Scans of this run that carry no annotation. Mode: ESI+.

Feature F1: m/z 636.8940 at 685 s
(617.7510 100) | (538.4777 58) | (133.0847 57) | (271.1212 52) | (578.3868 52) | (319.2276 51) | (600.1258 51) | (120.9676 45) | (473.3452 45) | (508.4672 45) | (597.2505 43) | (616.0515 43) | (618.0492 43) | (627.9408 43) | (114.0849 42) | (203.1734 42) | (285.1652 42) | (347.1800 42) | (416.2893 42) | (497.0660 42) | (606.3477 42) | (607.4092 42) | (305.1362 40) | (399.1335 40) | (622.7217 40) | (456.3902 39)

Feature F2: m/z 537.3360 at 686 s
(537.3379 100) | (496.2862 33) | (504.3415 31) | (460.2993 30) | (351.1932 28) | (377.1907 27) | (413.8255 25) | (252.0442 24) | (365.2295 22) | (135.0805 21) | (448.3354 18) | (259.2305 17)

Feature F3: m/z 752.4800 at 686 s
(752.4888 100) | (394.1021 2) | (103.0761 1) | (458.3584 1) | (465.2573 1) | (337.1688 1) | (439.2570 1) | (532.2072 1) | (656.3029 1) | (452.1597 1) | (253.1515 1) | (262.1512 1) | (563.4929 1) | (637.0585 1) | (466.0909 1) | (599.3912 1) | (566.2221 1) | (428.3342 1) | (131.0667 1) | (320.0576 1) | (507.2532 1) | (717.0844 1) | (100.1193 1) | (152.1073 1) | (213.1399 1) | (570.3357 1) | (602.2343 1) | (693.4554 1) | (428.3209 1) | (652.2139 1) | (448.2646 1) | (639.4260 1) | (545.7468 1) | (605.2963 1) | (703.9150 1) | (718.4161 1)

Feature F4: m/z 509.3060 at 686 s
(115.0818 100) | (466.2668 97) | (385.1871 88) | (235.1989 66) | (256.2621 56) | (453.2883 56) | (285.0352 53) | (147.0865 51) | (467.3252 49) | (154.0339 47) | (184.0709 44) | (265.1155 44) | (226.2513 42) | (427.3905 42) | (109.1012 41) | (147.1042 41) | (261.1158 41) | (384.2719 41) | (473.7905 41) | (475.5501 41) | (149.0284 39) | (169.0337 37) | (208.1349 37) | (211.0928 37) | (431.1287 37)

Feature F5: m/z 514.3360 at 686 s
(317.1337 100) | (417.2096 98) | (386.2449 81) | (260.1461 72) | (461.2375 71) | (473.2778 67) | (371.2280 65) | (429.2869 62) | (159.1454 60) | (399.2935 60) | (416.1449 59) | (299.2011 57) | (285.2648 54) | (155.8586 53) | (404.0621 53) | (85.1049 52) | (344.3203 52) | (314.1555 48) | (497.3883 48)

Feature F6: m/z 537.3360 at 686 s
(468.8116 100) | (256.2722 94) | (339.3422 88) | (263.0744 77) | (537.3369 77) | (406.4150 64) | (447.3012 53) | (285.2535 52) | (246.0962 51) | (258.1829 51) | (388.2289 43) | (352.2200 42)

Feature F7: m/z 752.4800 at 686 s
(752.4882 100) | (484.2040 1) | (622.5713 1) | (710.6473 1) | (615.4017 1) | (426.2430 1) | (434.1406 1) | (649.7524 1) | (98.0353 1) | (275.1674 1) | (453.7248 1) | (647.0760 1) | (124.0795 1) | (439.2551 1) | (701.7051 1) | (679.4134 1) | (735.4997 1) | (292.1626 1) | (365.1420 1) | (439.0380 1) | (186.1202 1) | (377.8055 1) | (566.4447 1) | (648.3439 1) | (723.4664 1) | (339.1476 1) | (620.1387 1) | (665.7578 1) | (696.8597 1) | (708.5043 1) | (249.0852 1) | (252.1997 1) | (287.1466 1) | (727.2558 1) | (293.1948 1)

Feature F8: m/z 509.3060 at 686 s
(411.3776 100) | (103.0769 85) | (264.2594 74) | (299.2765 74) | (467.3474 72) | (373.2524 65) | (492.4731 65) | (312.1025 61) | (321.2444 61) | (149.0266 59) | (438.7970 59) | (207.0652 56) | (469.3173 52) | (468.2586 50) | (137.0970 46) | (281.2547 46) | (327.1482 46) | (429.0307 46) | (123.0731 44) | (457.3674 44) | (469.3435 44) | (261.2023 43) | (385.1723 43) | (403.2387 41)

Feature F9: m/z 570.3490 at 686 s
(417.9395 100) | (191.1901 92) | (385.1841 91) | (496.3385 78) | (553.2487 77) | (474.3082 75) | (135.1239 73) | (531.3432 66) | (487.8362 64) | (552.9940 61) | (266.3005 56) | (356.3840 52) | (450.3511 52) | (212.0353 45) | (258.0855 45) | (388.3257 45) | (545.2351 45) | (126.0271 44) | (344.2204 44) | (359.2978 44) | (379.6711 44) | (489.9301 44) | (494.3000 44) | (205.1496 42) | (181.1368 41) | (433.2425 41) | (559.6633 41) | (89.0606 39) | (179.1133 39) | (462.5493 39) | (117.0822 38) | (131.0729 38) | (346.0558 38)

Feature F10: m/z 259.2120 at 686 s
(149.1322 100) | (147.1144 67) | (133.1008 64) | (93.0700 52) | (107.0858 52) | (135.1249 49) | (121.1026 48) | (175.1487 41) | (161.1339 35) | (162.1464 34) | (135.1146 31) | (105.0727 29) | (203.1858 27) | (109.1012 24) | (119.0876 22) | (95.0893 19) | (95.0834 17) | (121.1099 16) | (91.0567 13) | (107.0922 13) | (189.1557 13) | (67.0544 12) | (81.0733 12) | (91.0619 10) | (163.1498 10) | (203.1757 10) | (94.0768 10) | (123.1175 10) | (65.0379 9) | (108.0893 9) | (95.0546 8) | (129.0276 8) | (190.1679 8) | (177.1709 7) | (95.0610 6) | (117.0711 6)

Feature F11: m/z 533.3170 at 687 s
(375.1983 100) | (482.3990 79) | (207.0795 69) | (296.3044 51) | (499.3257 41) | (135.1138 39) | (497.3183 36) | (233.0813 32) | (325.2194 32) | (493.2930 32) | (514.3247 32) | (395.0227 31) | (101.0978 28) | (221.0543 27) | (428.1982 27) | (162.0472 27) | (119.0901 26) | (475.1106 26) | (505.4592 26) | (96.9298 25) | (233.1868 23) | (516.3350 22) | (109.1054 21) | (376.1991 21) | (490.3330 21)

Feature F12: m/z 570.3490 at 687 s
(522.3454 100) | (133.1000 42) | (352.9534 36) | (523.3383 36) | (277.1051 31) | (259.0482 29) | (442.2081 28) | (354.9432 28) | (235.1267 27) | (369.2433 23) | (128.0681 23) | (172.1054 23) | (407.7226 23) | (83.0903 21) | (434.3495 21) | (469.1844 21) | (500.3494 21) | (421.1728 20) | (453.0306 20) | (530.3438 20) | (531.8591 20) | (100.1103 19) | (299.1034 19) | (401.1733 19) | (209.1922 18) | (265.1525 18) | (423.7934 18) | (438.3651 18) | (519.2521 18) | (529.4230 18) | (543.3481 18)

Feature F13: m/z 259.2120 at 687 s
(135.1180 100) | (107.0843 49) | (147.1193 48) | (177.1640 47) | (189.1674 44) | (93.0693 43) | (149.1318 42) | (121.1022 41) | (161.1338 39) | (109.1000 38) | (91.0524 38) | (175.1541 37) | (105.0664 33) | (190.1700 30) | (133.0989 29) | (149.1400 23) | (105.0717 21) | (69.0728 20) | (160.1225 20) | (135.1257 19) | (177.1223 17) | (109.1070 14) | (123.1147 13) | (151.1520 13) | (81.0682 12) | (83.0862 12) | (95.0970 11) | (79.0525 10) | (119.0795 9) | (203.1751 9) | (67.0580 9) | (148.1210 9) | (95.0867 8) | (91.0595 8) | (95.0812 8) | (137.1351 8)

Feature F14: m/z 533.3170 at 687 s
(492.2468 100) | (504.3310 83) | (100.1124 78) | (205.0912 69) | (270.2517 68) | (250.1461 59) | (281.1362 55) | (375.2003 55) | (117.0919 54) | (414.3052 54) | (376.2034 53) | (239.1480 50) | (420.0862 50) | (240.1621 44) | (450.1973 41) | (282.2093 40) | (510.3199 38) | (185.0847 37) | (505.0370 33) | (291.2863 32) | (59.0513 31) | (512.3024 31) | (514.2167 31)

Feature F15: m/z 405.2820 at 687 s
(250.1828 100) | (251.1888 17) | (358.3077 8) | (358.3244 8) | (263.1765 8) | (278.2042 4) | (224.0859 3) | (57.0299 3) | (171.1409 3) | (283.0451 3) | (307.2039 3) | (319.0832 2) | (225.2684 2) | (365.2107 2) | (279.1999 2) | (388.1848 2) | (190.1222 2) | (206.1588 2) | (280.2137 2) | (201.0184 2) | (204.0311 2) | (273.2369 2)

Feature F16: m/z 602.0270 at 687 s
(569.3810 100) | (165.1250 57) | (133.0869 46) | (193.1349 46) | (543.3635 46) | (158.9718 44) | (504.2968 44) | (448.1985 42) | (448.8087 42) | (413.2989 41) | (561.2750 41) | (240.1686 38) | (593.3824 38) | (186.1068 37) | (362.4466 37) | (573.7246 37) | (109.0745 35) | (149.0607 35) | (269.1878 35) | (363.2320 35) | (442.7449 35) | (443.1343 35) | (475.2336 35) | (566.3645 34) | (475.6955 33) | (509.0669 33) | (359.1129 32)

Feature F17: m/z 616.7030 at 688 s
(530.1583 100) | (239.2356 97) | (563.4041 91) | (136.0401 86) | (329.1745 83) | (542.3561 79) | (191.1267 76) | (215.1561 71) | (175.1398 62) | (177.1154 62) | (354.2765 61) | (263.1307 58) | (307.2226 58) | (592.9459 55) | (186.1364 53) | (599.1771 53) | (509.3230 52) | (384.1933 45) | (524.4755 45) | (117.0895 42) | (545.0438 42) | (566.7255 42)

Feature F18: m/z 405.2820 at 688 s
(250.1799 100) | (263.1805 30) | (213.1284 12) | (251.1778 8) | (358.3109 8) | (209.1202 5) | (324.1704 5) | (136.1197 4) | (264.1830 4) | (291.2073 4) | (135.1233 3) | (219.0217 3) | (365.2107 3) | (136.0321 2) | (177.1243 2) | (172.0585 2) | (216.1587 2) | (365.2576 2)

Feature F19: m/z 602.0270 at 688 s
(562.1849 100) | (431.4671 54) | (238.1682 52) | (131.0731 49) | (546.2880 39) | (562.2517 36) | (113.1081 35) | (515.9371 35) | (330.9145 33) | (334.6714 32) | (586.6513 32) | (332.2166 30) | (396.0990 30) | (403.2767 29) | (391.2254 28) | (287.9688 27) | (346.1225 26) | (518.9984 26) | (59.0442 24) | (456.7296 24) | (473.9384 24) | (561.3132 24)

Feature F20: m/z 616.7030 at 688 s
(117.0914 100) | (269.1391 83) | (572.1779 76) | (387.2219 74) | (506.4181 71) | (564.9774 68) | (387.2398 67) | (112.1236 66) | (161.0690 63) | (301.2498 63) | (173.1111 61) | (563.3617 58) | (476.2824 54) | (302.2128 53) | (573.4333 51) | (191.1272 50) | (417.8350 50) | (249.1751 49) | (476.3573 49) | (502.3397 46) | (381.2664 42) | (405.2152 42) | (476.2526 42) | (191.1389 39) | (563.3952 39)

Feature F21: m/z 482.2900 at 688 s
(425.2821 100) | (125.1032 47) | (425.3029 37) | (400.1888 36) | (359.8129 30) | (125.0925 28) | (189.1532 25) | (368.1255 25) | (102.0698 23) | (284.1847 20) | (418.3401 18) | (371.2102 17) | (474.1372 16) | (121.1075 15) | (81.0658 15) | (441.2093 15) | (131.0858 14) | (462.2789 14) | (301.0694 14) | (354.2237 14) | (254.1653 13) | (402.8016 13) | (472.1941 13) | (448.2985 12)

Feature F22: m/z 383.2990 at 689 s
(95.0866 100) | (156.1353 63) | (383.2975 58) | (84.0460 39) | (156.1435 31) | (119.0876 27) | (149.1329 25) | (91.0580 24) | (148.1297 24) | (301.1177 21) | (97.1019 20) | (112.0798 17) | (93.0750 15) | (105.0785 15) | (342.2472 15) | (84.0415 15) | (151.1499 14) | (109.1104 13) | (79.0638 13) | (301.0800 13) | (133.1037 12) | (121.1030 12) | (109.1045 11) | (110.0958 11) | (151.1045 11) | (69.0730 11) | (83.0871 11) | (158.1027 10) | (165.1733 10) | (67.0561 10) | (121.0923 10) | (98.0944 10) | (195.1207 10) | (200.1123 10) | (213.0212 10) | (305.2339 10)

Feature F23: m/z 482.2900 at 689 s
(425.2962 100) | (117.0957 64) | (436.2650 60) | (83.0894 48) | (425.2805 45) | (149.1054 42) | (427.2107 42) | (97.1012 40) | (359.1791 36) | (178.1133 29) | (101.0620 28) | (442.2027 25) | (183.1201 24) | (123.0114 24) | (231.2108 24) | (400.2046 24) | (418.2838 23) | (309.2214 22) | (401.3847 22) | (342.1130 21) | (118.0647 20) | (135.0787 20) | (423.3415 20) | (465.3303 20) | (133.0922 19) | (437.3509 19) | (203.0930 19) | (385.6993 19) | (427.2411 19) | (171.0736 18) | (261.8640 18) | (453.3646 18) | (142.0555 17) | (350.0556 17)

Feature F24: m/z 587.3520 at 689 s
(352.1885 100) | (568.3560 84) | (322.6842 71) | (467.8920 68) | (514.3346 62) | (341.8223 59) | (535.7828 56) | (259.1763 53) | (547.9962 53) | (566.3649 53) | (135.0745 51) | (449.4007 51) | (365.1365 49) | (543.3265 47) | (258.9930 46) | (567.1011 44) | (454.0006 41) | (247.2242 40) | (273.1010 40) | (402.2433 40) | (547.2329 40) | (564.8190 40) | (306.9571 38)

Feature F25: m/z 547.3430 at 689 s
(389.8059 100) | (399.3090 88) | (507.3583 71) | (159.1159 60) | (502.3202 56) | (380.2416 51) | (107.0919 49) | (374.2558 49) | (182.1555 47) | (466.2109 46) | (526.8360 46) | (123.1197 44) | (515.0007 44) | (299.1085 42) | (384.3032 42) | (306.2447 41) | (347.1849 41) | (356.2888 41) | (273.1377 40) | (277.1120 38) | (361.3611 37)

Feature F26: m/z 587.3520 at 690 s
(501.2640 100) | (455.9596 77) | (491.1429 68) | (564.3362 63) | (378.3181 58) | (387.3416 58) | (565.8300 54) | (465.7916 53) | (309.1207 51) | (317.1176 49) | (336.2020 47) | (485.3542 47) | (559.6642 46) | (125.0601 44)

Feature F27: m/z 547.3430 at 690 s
(411.1339 100) | (216.0592 68) | (239.2075 60) | (219.0608 45) | (275.2354 43) | (233.9573 42) | (360.2483 37) | (529.3580 34) | (359.1632 33) | (277.2716 32) | (461.2805 32) | (519.7659 32) | (367.2231 30) | (439.3213 29) | (144.0737 28) | (177.0216 28) | (349.1965 27) | (535.7815 26)

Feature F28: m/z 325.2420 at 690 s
(284.3023 100) | (199.0824 18) | (177.0816 18) | (121.0993 16) | (205.1952 16) | (285.0913 12) | (285.2986 11) | (114.0936 11) | (215.9023 10) | (116.1060 9) | (97.1022 9) | (153.0989 8) | (267.1006 8) | (257.0995 8) | (202.8608 7) | (204.1744 7) | (236.2444 7) | (284.1167 7) | (192.1108 7) | (69.0672 6) | (87.0236 6) | (219.8972 6) | (244.1030 6) | (286.1039 6) | (173.1339 6) | (285.1410 6) | (308.2361 6) | (95.0821 6) | (186.2341 6) | (213.0909 6) | (238.9836 6) | (251.1602 6) | (254.1131 6) | (98.9640 5) | (122.0700 5) | (123.1166 5)

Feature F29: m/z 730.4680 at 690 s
(730.4724 100) | (453.1182 2) | (616.0076 1) | (598.3588 1) | (712.0365 1) | (195.0145 1) | (469.3337 1) | (567.7441 1) | (364.2010 1) | (333.1765 1) | (373.7598 1) | (708.4418 1) | (501.9009 1) | (679.6517 1) | (709.7886 1)

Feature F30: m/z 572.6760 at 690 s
(550.3097 100) | (238.1561 75) | (184.0569 63) | (194.0891 47) | (555.4440 47) | (385.1875 46) | (534.3340 42) | (338.2259 41) | (555.3489 41) | (523.7856 39) | (555.5267 34) | (119.0499 32) | (359.2141 32)

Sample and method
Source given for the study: cover crops
Preparation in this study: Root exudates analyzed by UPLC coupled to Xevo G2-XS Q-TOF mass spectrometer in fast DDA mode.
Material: root exudate
Project: CoverCrop RootExudates LCMS/MS DDA
